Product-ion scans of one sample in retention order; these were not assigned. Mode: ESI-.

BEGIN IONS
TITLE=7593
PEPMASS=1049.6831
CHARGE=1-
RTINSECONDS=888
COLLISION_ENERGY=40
78.9592 12
224.0695 6
255.2336 98
480.3109 100
554.3481 6
END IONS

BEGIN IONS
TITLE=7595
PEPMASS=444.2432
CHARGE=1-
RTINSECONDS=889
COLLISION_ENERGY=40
138.1762 4
154.1109 4
156.1167 4
296.2834 4
302.3028 11
444.2444 100
END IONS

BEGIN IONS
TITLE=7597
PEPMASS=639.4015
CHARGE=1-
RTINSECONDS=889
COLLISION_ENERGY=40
56.9551 5
78.9593 6
139.0703 5
154.0717 5
210.8590 5
363.1494 43
379.1442 6
395.1751 100
639.3995 28
END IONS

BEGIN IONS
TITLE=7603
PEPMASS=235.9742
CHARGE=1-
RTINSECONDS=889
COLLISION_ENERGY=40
59.0141 100
191.9850 8
235.9735 5
END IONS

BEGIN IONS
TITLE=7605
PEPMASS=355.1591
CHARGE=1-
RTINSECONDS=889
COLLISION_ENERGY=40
77.0220 7
99.9262 53
115.9209 33
116.9290 100
172.9669 5
302.2967 10
355.1585 96
END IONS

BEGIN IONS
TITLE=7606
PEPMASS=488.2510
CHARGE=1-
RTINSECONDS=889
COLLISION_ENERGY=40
130.0177 45
207.8640 29
302.2964 50
375.4450 36
488.2542 100
END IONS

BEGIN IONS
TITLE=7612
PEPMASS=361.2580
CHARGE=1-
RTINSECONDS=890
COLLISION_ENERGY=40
104.0215 9
105.0176 100
108.0348 5
255.2338 67
256.2382 6
302.2708 7
302.3046 7
319.0122 5
END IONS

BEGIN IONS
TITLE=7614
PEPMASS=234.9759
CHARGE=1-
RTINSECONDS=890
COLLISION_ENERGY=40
59.0140 100
207.9529 4
END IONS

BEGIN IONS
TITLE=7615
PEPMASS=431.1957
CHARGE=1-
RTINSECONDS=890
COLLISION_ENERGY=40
59.0141 65
90.9340 4
116.9286 12
142.9252 10
160.9361 6
255.2338 100
302.2826 12
360.1836 5
431.1964 69
END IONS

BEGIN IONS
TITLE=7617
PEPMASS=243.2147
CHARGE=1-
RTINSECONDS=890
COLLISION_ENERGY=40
89.0430 4
96.0076 2
141.9287 7
142.9252 20
227.1843 12
243.2155 100
END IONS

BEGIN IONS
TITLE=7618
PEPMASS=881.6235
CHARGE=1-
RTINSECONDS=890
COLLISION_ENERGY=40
132.8577 4
210.9561 5
255.2343 5
302.2794 12
318.0760 4
363.1480 35
365.1293 10
381.1601 100
625.2772 5
625.3834 75
790.2031 4
END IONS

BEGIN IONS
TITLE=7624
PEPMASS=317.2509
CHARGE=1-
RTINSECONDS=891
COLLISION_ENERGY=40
116.9291 91
302.2728 46
302.3053 86
317.2471 100
END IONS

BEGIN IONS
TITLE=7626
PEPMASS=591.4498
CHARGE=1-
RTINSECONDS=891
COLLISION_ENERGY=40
255.2338 100
END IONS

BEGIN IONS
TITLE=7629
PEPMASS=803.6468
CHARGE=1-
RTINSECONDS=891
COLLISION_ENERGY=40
255.2338 100
END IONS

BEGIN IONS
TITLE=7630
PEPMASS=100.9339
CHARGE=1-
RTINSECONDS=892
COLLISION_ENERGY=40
87.0817 2
89.8825 3
100.9340 100
END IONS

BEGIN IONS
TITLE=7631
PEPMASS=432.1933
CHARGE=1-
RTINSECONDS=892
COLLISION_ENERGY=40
59.0140 60
176.0199 7
188.0399 4
255.2338 89
256.2384 17
302.2689 6
302.3104 8
388.2051 10
405.1737 7
432.1945 100
END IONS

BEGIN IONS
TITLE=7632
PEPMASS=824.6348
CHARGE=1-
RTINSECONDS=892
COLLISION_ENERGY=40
78.9593 5
255.2342 99
256.2373 14
302.3007 19
627.5560 5
824.6358 100
END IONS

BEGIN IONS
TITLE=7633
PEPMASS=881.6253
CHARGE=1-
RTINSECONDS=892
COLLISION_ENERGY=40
210.9559 4
255.2334 9
363.1496 39
365.1272 9
381.1603 100
625.3831 81
END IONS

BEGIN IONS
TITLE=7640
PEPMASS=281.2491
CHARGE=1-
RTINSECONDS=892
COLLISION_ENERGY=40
281.1764 1
281.1908 1
281.2492 100
281.3256 1
281.3412 1
END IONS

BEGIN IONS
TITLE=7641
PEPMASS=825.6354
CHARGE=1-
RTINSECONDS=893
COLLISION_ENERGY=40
67.0662 5
111.9668 5
211.7574 6
255.2335 88
256.2366 19
279.0783 6
825.6337 100
END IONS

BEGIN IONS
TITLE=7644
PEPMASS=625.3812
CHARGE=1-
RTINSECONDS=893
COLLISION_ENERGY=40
210.9567 8
302.2872 5
363.1498 35
365.1304 7
381.1602 100
625.3835 21
END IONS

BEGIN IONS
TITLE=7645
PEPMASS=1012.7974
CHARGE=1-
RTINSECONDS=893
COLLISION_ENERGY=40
253.2180 6
255.2340 100
279.2337 32
281.2500 5
703.5556 4
742.5400 54
END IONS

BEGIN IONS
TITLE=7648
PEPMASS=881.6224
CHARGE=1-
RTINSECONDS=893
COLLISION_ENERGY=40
78.9592 5
255.2367 6
363.1497 28
365.1309 6
381.1036 5
381.1598 100
434.7948 4
625.2754 6
625.3826 70
END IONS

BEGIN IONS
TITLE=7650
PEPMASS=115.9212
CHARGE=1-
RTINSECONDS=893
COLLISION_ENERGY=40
99.9261 39
115.9210 100
END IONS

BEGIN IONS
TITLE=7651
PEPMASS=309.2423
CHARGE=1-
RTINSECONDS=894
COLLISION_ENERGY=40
255.2337 100
295.2269 13
309.2420 15
END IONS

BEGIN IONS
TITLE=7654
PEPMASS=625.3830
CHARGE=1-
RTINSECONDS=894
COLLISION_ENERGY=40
210.9565 5
363.1497 32
365.1284 9
381.1600 100
625.3828 21
END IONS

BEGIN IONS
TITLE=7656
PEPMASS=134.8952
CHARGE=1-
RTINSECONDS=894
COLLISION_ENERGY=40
93.0350 1
99.9262 5
120.9771 2
134.8951 100
END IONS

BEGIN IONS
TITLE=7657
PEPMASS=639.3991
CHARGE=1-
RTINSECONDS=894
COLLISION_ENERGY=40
116.9286 7
126.1152 4
177.0576 4
302.2959 16
363.1502 35
379.1426 5
395.1756 100
560.5585 5
639.3997 38
END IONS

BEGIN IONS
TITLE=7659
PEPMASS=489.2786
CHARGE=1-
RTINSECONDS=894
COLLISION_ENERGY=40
131.0143 7
267.0800 10
283.1113 100
300.0781 4
302.2787 5
357.2278 6
END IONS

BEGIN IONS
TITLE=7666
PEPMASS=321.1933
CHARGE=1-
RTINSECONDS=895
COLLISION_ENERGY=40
74.9909 3
76.9703 42
94.9808 8
134.9944 3
149.0093 2
150.9894 8
152.9685 4
194.0479 2
287.1512 7
302.2852 4
303.1822 44
304.1845 3
305.1607 6
321.1928 100
END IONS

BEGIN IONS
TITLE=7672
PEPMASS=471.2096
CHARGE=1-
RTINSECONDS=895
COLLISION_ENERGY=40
98.1159 5
208.9767 59
210.9552 25
212.9356 8
217.0372 5
226.9872 100
302.2947 10
363.1504 20
381.1601 77
421.6637 5
471.2115 27
END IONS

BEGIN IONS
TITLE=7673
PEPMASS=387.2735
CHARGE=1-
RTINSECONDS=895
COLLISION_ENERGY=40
99.9262 10
104.0208 13
105.0176 100
116.9289 92
143.0368 14
247.9197 7
281.2491 92
302.2899 22
305.2489 34
343.1397 31
344.1424 9
379.8650 8
END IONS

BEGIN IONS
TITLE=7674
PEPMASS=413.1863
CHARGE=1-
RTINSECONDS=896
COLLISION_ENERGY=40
154.9478 25
168.9635 100
186.9739 5
381.1566 5
397.1521 5
413.1844 11
END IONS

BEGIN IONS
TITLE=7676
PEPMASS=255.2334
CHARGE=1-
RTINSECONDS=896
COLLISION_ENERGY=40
156.8416 1
255.2338 100
END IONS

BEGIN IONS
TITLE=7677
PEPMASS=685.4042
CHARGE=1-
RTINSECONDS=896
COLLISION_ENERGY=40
138.0020 5
210.9562 4
227.2439 4
276.1158 5
302.2872 6
310.8767 5
363.1504 35
365.1249 6
380.7482 4
381.1042 5
381.1598 100
423.1157 7
441.1303 7
459.1386 5
625.3849 53
END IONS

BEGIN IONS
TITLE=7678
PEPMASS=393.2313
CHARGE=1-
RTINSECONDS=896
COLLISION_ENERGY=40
78.9595 6
134.9936 4
149.0092 100
167.0198 18
302.7620 4
303.1816 31
319.1775 12
359.1413 4
361.2054 29
377.1993 5
379.2163 80
393.2327 74
END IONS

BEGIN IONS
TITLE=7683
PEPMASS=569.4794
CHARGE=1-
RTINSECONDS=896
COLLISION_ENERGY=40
53.0807 11
78.9595 29
152.9962 37
245.8934 12
281.2492 100
302.2979 23
309.3068 11
324.6611 10
440.8530 10
END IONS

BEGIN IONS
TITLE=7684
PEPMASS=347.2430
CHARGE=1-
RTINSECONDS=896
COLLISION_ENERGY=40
59.0139 100
127.9792 34
228.2822 33
281.2487 39
302.3107 41
END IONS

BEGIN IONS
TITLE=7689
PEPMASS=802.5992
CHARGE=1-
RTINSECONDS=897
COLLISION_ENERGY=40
78.9594 9
281.2494 100
506.3260 52
END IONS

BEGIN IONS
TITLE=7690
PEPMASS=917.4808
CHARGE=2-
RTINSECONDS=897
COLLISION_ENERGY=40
126.0565 3
138.0563 2
142.0514 4
154.0506 2
170.0461 2
290.0892 23
302.2744 2
302.3066 3
307.9753 2
567.9207 2
830.4882 2
917.4816 100
952.5917 2
1393.6104 2
1544.8723 12
1545.8729 7
1573.8469 2
END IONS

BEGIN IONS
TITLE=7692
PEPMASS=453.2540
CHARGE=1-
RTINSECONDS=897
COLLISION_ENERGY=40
59.0140 100
149.0103 8
302.2956 6
393.2340 23
END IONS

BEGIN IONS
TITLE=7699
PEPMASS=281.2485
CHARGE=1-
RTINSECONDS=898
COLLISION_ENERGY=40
281.1736 1
281.1901 1
281.2494 100
281.3464 1
END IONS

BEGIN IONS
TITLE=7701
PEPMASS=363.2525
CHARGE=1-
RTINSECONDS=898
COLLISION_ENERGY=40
59.0141 17
281.2494 100
363.2528 29
END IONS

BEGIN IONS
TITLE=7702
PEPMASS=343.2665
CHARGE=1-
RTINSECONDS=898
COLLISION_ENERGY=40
54.9782 20
69.0993 18
99.9260 53
110.9851 17
121.0928 20
142.9259 21
177.9036 52
199.1089 23
220.0230 20
225.0883 19
293.2933 20
302.2859 100
END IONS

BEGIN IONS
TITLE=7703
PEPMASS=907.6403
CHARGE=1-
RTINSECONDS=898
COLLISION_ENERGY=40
210.9566 6
281.2489 8
363.1504 32
365.1277 6
381.1601 100
625.3822 77
END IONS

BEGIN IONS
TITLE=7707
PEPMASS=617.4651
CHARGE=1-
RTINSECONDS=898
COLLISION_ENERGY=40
281.2494 100
END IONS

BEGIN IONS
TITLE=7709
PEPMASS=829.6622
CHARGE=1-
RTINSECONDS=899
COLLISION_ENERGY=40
281.2494 100
END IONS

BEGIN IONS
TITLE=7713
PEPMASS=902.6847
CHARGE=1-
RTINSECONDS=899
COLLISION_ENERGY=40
129.1084 4
281.2494 82
282.2531 17
579.0514 4
902.6819 100
END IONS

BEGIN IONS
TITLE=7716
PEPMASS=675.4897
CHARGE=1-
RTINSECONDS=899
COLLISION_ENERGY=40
281.2495 100
END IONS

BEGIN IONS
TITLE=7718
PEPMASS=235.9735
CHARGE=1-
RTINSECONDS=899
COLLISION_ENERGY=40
59.0140 100
191.9842 8
235.9743 5
END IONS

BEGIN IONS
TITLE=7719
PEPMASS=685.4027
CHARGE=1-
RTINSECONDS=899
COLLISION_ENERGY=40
79.0989 5
175.8792 6
194.7889 6
263.9052 6
270.9243 9
271.8421 7
283.1761 7
290.9741 8
315.7132 6
363.1490 39
365.1252 10
381.1606 100
441.1288 9
452.7371 7
459.1339 7
625.3844 61
645.1158 7
END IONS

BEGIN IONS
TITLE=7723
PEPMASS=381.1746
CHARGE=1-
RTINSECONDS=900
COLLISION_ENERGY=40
59.0140 11
99.9261 63
115.9211 33
116.9289 100
363.1501 4
381.1745 82
END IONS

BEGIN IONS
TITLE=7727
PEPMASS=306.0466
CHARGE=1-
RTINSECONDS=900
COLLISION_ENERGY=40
131.0143 27
137.0760 18
174.0247 82
175.0209 73
223.2515 16
245.9707 16
288.0352 100
302.2816 44
306.0440 37
END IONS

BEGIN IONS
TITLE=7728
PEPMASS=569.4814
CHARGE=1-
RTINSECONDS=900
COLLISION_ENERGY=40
78.9593 27
147.1441 17
149.1269 13
152.9964 38
153.0444 13
154.1808 12
168.1766 14
231.0300 15
281.2499 100
305.8672 14
END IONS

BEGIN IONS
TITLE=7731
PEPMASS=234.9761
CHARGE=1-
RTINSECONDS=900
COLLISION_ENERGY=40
59.0140 100
148.9396 5
207.9532 4
234.9762 5
END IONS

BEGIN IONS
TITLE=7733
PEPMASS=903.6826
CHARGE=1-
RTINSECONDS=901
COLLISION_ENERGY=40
78.9594 10
281.2499 84
282.2541 26
283.2629 11
302.2715 9
302.3090 10
310.7248 6
365.2216 6
548.6775 6
599.3199 14
903.6804 100
END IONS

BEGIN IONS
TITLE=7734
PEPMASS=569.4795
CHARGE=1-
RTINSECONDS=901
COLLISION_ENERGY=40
50.9875 14
78.9594 32
152.9962 43
168.8340 14
281.2498 100
END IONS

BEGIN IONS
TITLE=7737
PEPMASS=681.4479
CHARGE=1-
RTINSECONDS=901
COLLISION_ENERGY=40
59.0143 21
65.9815 15
67.0632 14
87.9710 16
161.1680 15
210.9126 14
281.2511 76
282.2521 20
302.2782 23
494.9029 16
533.8984 15
681.4429 100
END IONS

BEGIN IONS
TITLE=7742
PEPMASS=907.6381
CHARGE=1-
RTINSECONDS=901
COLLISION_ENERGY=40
69.0854 4
89.9975 4
115.9211 7
210.9558 6
281.2497 9
302.2799 6
363.1504 39
365.1300 9
381.1601 100
513.5784 4
625.3822 90
END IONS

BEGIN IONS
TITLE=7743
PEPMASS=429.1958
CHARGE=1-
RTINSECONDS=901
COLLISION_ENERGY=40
59.0140 6
100.9338 5
115.9212 100
116.9288 9
147.0262 4
172.9559 7
281.2499 26
302.2935 6
429.1980 11
END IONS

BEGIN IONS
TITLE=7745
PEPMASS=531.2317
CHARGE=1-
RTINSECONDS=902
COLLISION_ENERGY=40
149.1440 53
226.9868 63
471.2094 100
END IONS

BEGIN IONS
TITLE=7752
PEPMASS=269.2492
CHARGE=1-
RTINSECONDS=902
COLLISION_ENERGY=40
67.3116 1
269.2494 100
END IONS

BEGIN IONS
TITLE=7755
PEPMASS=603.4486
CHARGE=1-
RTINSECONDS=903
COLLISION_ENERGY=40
85.2795 6
133.7473 6
146.5855 6
156.5147 7
258.8435 8
280.4150 6
281.2496 100
302.2899 31
307.5726 8
END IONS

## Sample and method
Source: Mus musculus
Instrument: Thermo Q Exactive HF hybrid Orbitrap
Genotype: Shank3b knockout
Material: anterior cingulate cortex
Sample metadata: sample source: Anterior Cingulate Cortex; treatment: KO
Data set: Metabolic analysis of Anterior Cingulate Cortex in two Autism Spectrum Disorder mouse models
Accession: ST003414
